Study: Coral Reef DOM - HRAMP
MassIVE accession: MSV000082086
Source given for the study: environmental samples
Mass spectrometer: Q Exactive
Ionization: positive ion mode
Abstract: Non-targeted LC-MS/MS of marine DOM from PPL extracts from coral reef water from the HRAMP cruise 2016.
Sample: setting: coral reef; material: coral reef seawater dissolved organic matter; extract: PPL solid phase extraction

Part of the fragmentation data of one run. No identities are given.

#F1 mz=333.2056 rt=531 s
#Ion m/z  RA
333.204  100
315.229  9
315.194  24
297.183  7
287.199  17
159.117  13
145.101  12
119.085  8
109.101  7
95.085  14

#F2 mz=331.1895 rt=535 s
#Ion m/z  RA
331.189  100
313.178  17
295.169  6
285.184  18
271.169  7
267.174  15
257.154  13
183.117  7
145.101  6
133.101  6

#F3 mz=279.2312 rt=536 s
#Ion m/z  RA
279.231  100
133.102  23
123.117  31
121.101  26
113.096  39
109.101  41
95.086  66
93.070  27
85.101  30
81.070  81

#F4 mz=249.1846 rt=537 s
#Ion m/z  RA
249.185  100
221.190  16
203.180  20
189.164  23
177.164  10
163.148  20
161.133  11
147.117  17
133.101  14
107.085  9

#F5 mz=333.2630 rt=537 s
#Ion m/z  RA
279.231  100
135.117  24
127.112  20
123.117  19
121.101  22
113.096  25
109.101  36
95.086  52
85.101  18
81.070  52

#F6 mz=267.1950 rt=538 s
#Ion m/z  RA
249.185  100
221.190  12
203.179  14
189.164  14
163.148  14
161.133  8
147.117  13
133.101  10
107.085  7
95.086  9

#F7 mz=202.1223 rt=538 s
#Ion m/z  RA
202.122  100
187.099  58
186.091  9
174.128  36
132.081  14

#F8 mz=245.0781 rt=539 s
#Ion m/z  RA
245.078  100
225.942  6
187.149  6
185.133  9
171.117  11
157.102  6
146.024  5
95.086  6
80.900  5

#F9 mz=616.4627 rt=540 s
#Ion m/z  RA
447.346  8
233.175  13
175.133  39
117.091  100
115.075  9

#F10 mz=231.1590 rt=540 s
#Ion m/z  RA
231.159  55
163.112  25
153.127  76
145.101  13
135.117  100
121.101  16
107.086  22
97.065  22
93.070  17
81.070  12

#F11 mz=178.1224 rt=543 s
#Ion m/z  RA
178.123  100
150.027  2
119.049  43
91.054  13

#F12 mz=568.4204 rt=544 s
#Ion m/z  RA
568.422  100
550.410  29
532.398  22
514.391  4
476.375  11
458.363  13
312.216  12
210.185  4
156.102  7
97.065  7

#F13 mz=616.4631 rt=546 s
#Ion m/z  RA
447.349  10
233.174  17
175.133  39
117.091  100
115.075  12
99.080  7

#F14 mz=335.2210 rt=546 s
#Ion m/z  RA
335.221  100
317.211  18
261.148  14
243.138  17
233.154  9
201.127  9
189.127  9
133.101  10
119.086  12
81.070  9

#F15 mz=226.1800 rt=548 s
#Ion m/z  RA
226.180  100
180.175  47
163.148  25
162.007  13
139.075  14
121.101  11
107.086  13
95.086  14
83.086  16
81.070  17

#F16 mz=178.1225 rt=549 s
#Ion m/z  RA
178.123  100
119.049  38
91.054  12

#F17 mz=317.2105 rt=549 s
#Ion m/z  RA
317.210  100
299.200  44
257.190  20
161.133  23
151.075  20
149.096  23
133.101  22
121.101  21
119.085  25
109.101  20

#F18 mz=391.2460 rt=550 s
#Ion m/z  RA
391.247  100
359.216  4
265.177  10
247.168  5
204.139  5
188.107  13
167.034  7
149.023  72

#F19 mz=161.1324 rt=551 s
#Ion m/z  RA
161.133  100
133.101  25
119.086  36
105.070  23
91.054  27

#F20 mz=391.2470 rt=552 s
#Ion m/z  RA
391.249  41
188.107  9
167.034  15
149.023  100

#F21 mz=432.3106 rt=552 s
#Ion m/z  RA
432.313  20
414.301  16
396.290  100
189.127  11
147.117  15
119.086  55
96.081  8
95.085  10
93.070  7
91.054  14

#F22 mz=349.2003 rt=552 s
#Ion m/z  RA
349.199  100
331.189  29
313.214  15
173.133  15
161.132  15
123.117  9
123.080  19
119.085  29
107.085  17
95.085  16

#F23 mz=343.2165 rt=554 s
#Ion m/z  RA
343.217  91
328.193  26
327.185  40
313.169  100

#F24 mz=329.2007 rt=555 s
#Ion m/z  RA
329.201  100
314.176  13
313.169  1
189.078  11
158.096  7
157.089  7

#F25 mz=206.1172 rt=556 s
#Ion m/z  RA
206.117  5
189.115  25
188.107  6
174.091  96
161.120  5
160.112  33
158.097  100
146.096  21
145.089  4
133.052  5

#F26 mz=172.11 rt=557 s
#Ion m/z  RA
172.112  100
157.089  98
148.977  13
130.967  4
130.061  16

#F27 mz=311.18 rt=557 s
#Ion m/z  RA
311.183  14
293.174  10
255.122  17
237.112  80
209.117  100
191.107  6
153.055  8
131.090  13
130.086  26
84.081  7

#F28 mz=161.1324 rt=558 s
#Ion m/z  RA
161.133  100
146.109  2
133.101  15
119.086  20
105.070  16
91.054  18

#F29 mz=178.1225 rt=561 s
#Ion m/z  RA
178.123  100
119.049  46
91.054  13

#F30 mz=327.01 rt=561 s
#Ion m/z  RA
174.992  19
98.984  100

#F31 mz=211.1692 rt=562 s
#Ion m/z  RA
193.159  29
175.148  68
133.101  33
119.086  28
109.101  62
97.101  25
95.086  100
93.070  23
83.086  37
81.070  45

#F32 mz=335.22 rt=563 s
#Ion m/z  RA
335.220  100
317.211  31
145.101  11
133.101  11
131.085  13
121.101  12
119.086  11
109.101  15
107.085  24
95.085  11

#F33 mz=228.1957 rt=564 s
#Ion m/z  RA
228.196  16
193.159  34
175.148  75
133.101  20
119.086  16
109.101  65
97.101  28
95.086  100
83.086  37
81.070  38

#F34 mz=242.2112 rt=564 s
#Ion m/z  RA
242.211  100
225.185  8
210.185  24
175.148  10
133.101  6
109.101  12
95.085  17
93.070  5
83.086  9
81.070  11

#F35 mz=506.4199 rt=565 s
#Ion m/z  RA
506.420  100
488.409  88
470.399  22
452.389  4
362.305  7
84.081  6

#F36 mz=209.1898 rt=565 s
#Ion m/z  RA
209.190  100
153.127  54
150.066  12
135.117  28
125.096  32
109.101  16
107.086  15
95.086  28
84.960  18
83.086  14

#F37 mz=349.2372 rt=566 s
#Ion m/z  RA
349.236  35
177.164  100
141.055  22
135.117  34
121.101  66
109.101  22
107.086  53
95.085  54
93.070  37
81.070  22

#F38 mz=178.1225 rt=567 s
#Ion m/z  RA
178.123  100
119.049  42
91.054  12

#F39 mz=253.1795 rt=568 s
#Ion m/z  RA
253.179  64
235.169  13
197.117  100
191.143  28
179.106  11
175.148  9
135.081  19
109.101  9
95.086  19
95.049  13

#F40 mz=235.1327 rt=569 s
#Ion m/z  RA
235.133  100
217.122  15
179.106  6
179.070  63
175.112  7
175.076  7
161.060  9
151.076  7
133.101  5
119.085  8

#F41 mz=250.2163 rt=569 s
#Ion m/z  RA
208.206  9
204.054  6
186.044  37
181.038  20
168.033  6
163.028  100
145.017  32
127.006  5

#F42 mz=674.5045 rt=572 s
#Ion m/z  RA
447.346  11
233.175  14
175.133  43
117.091  100
115.075  13
101.096  5
99.080  5

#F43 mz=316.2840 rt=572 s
#Ion m/z  RA
299.258  51
263.237  64
245.226  74
123.117  46
111.117  39
109.101  62
97.101  66
95.086  100
83.086  75
81.070  94

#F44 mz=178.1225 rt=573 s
#Ion m/z  RA
178.123  100
119.049  41
91.054  12

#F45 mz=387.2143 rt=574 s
#Ion m/z  RA
387.215  84
331.130  100
275.067  15
231.078  5
175.015  58
83.049  16

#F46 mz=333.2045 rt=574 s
#Ion m/z  RA
333.203  100
315.195  12
297.185  4
185.133  4
173.133  4
171.116  6
159.117  4
147.117  4
109.065  4
81.070  7

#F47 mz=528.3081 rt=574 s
#Ion m/z  RA
528.309  72
510.300  100
492.287  12
448.339  4
430.332  27
412.320  54
164.144  6
126.128  16
112.112  68

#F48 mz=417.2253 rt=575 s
#Ion m/z  RA
402.057  81
399.213  100
385.199  68
357.201  63
177.089  97
149.095  74
109.101  86
107.086  65
95.086  84
81.070  94

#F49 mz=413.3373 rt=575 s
#Ion m/z  RA
413.338  5
395.327  10
377.318  5
116.070  11
115.087  100
95.085  5

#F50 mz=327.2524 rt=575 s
#Ion m/z  RA
309.242  60
295.225  55
277.216  100
217.144  48
183.138  40
139.112  78
121.101  86
113.096  50
95.086  37
81.070  38

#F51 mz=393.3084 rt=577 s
#Ion m/z  RA
393.309  100
335.303  52
290.245  37
268.263  22
126.053  41

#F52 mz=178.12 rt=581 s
#Ion m/z  RA
178.123  100
119.049  43
91.054  12

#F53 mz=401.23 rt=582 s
#Ion m/z  RA
401.232  100
365.235  4
341.209  5
284.258  5
273.146  5
157.102  4
143.084  4
115.086  3
107.086  5
81.070  4

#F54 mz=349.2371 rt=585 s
#Ion m/z  RA
349.236  100
177.164  13
175.148  14
149.096  13
121.101  21
119.086  13
117.070  14
107.086  15
95.085  22
93.070  14

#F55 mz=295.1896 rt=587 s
#Ion m/z  RA
295.189  9
263.164  100
221.153  6
207.102  25
203.143  21
165.091  14
161.096  9
131.070  6
99.044  29
90.977  12

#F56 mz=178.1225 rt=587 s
#Ion m/z  RA
178.123  100
119.049  42
91.054  12

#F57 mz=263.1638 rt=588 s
#Ion m/z  RA
263.164  100
245.153  9
207.101  41
203.144  20
175.149  20
161.096  10
147.081  9
133.101  10
95.086  11
81.070  9

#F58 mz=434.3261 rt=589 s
#Ion m/z  RA
434.327  71
416.316  28
398.305  5
112.112  100

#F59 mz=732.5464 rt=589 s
#Ion m/z  RA
447.345  8
233.175  15
175.133  49
117.091  100
115.075  9
99.080  7

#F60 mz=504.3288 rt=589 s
#Ion m/z  RA
504.333  100
444.246  11
432.308  54
369.025  6
360.800  6
245.722  6
185.202  5
184.821  5
174.128  10
